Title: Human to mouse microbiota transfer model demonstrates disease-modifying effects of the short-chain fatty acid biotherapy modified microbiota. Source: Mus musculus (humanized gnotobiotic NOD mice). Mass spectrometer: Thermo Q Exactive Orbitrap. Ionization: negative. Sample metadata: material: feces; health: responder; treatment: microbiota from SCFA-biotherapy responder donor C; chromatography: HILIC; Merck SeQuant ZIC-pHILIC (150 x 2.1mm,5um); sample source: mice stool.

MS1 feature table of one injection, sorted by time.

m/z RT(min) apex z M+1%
325.275 3.50 2.6e6 - -
281.290 3.50 2.5e6 - -
257.213 3.51 2.0e6 - -
269.212 3.53 2.9e6 - -
339.200 3.53 2.5e6 - -
513.286 3.54 2.8e6 - -
277.233 3.54 2.4e6 - -
509.325 3.54 2.1e6 - -
549.288 3.56 2.9e6 - -
523.304 3.56 2.4e6 - -
268.141 3.56 2.1e6 - -
229.208 3.57 2.2e6 - -
445.332 3.57 2.1e6 - -
489.280 3.62 2.5e6 - -
509.254 3.62 2.0e6 - -
274.141 3.63 1.7e6 - -
309.207 3.65 2.7e6 - -
329.106 3.65 1.9e6 - -
321.207 3.66 2.7e6 - -
283.191 3.68 2.6e6 - -
169.123 3.68 2.1e6 - -
641.461 3.68 2.0e6 - -
185.154 3.69 2.1e6 - -
349.237 3.69 2.0e6 - -
320.730 3.71 2.9e6 - -
311.186 3.71 2.6e6 - -
527.302 3.71 1.4e6 - -
305.642 3.72 2.2e6 - -
535.271 3.72 1.4e6 - -
261.680 3.72 1.3e6 - -
377.233 3.74 2.3e6 - -
393.195 3.74 1.9e6 - -
495.274 3.74 1.8e6 - -
279.182 3.75 2.4e6 - -
310.283 3.75 2.1e6 - -
553.281 3.75 1.5e6 - -
447.347 3.77 2.5e6 - -
519.317 3.77 2.0e6 - -
305.176 3.77 2.0e6 - -
394.132 3.78 2.6e6 - -
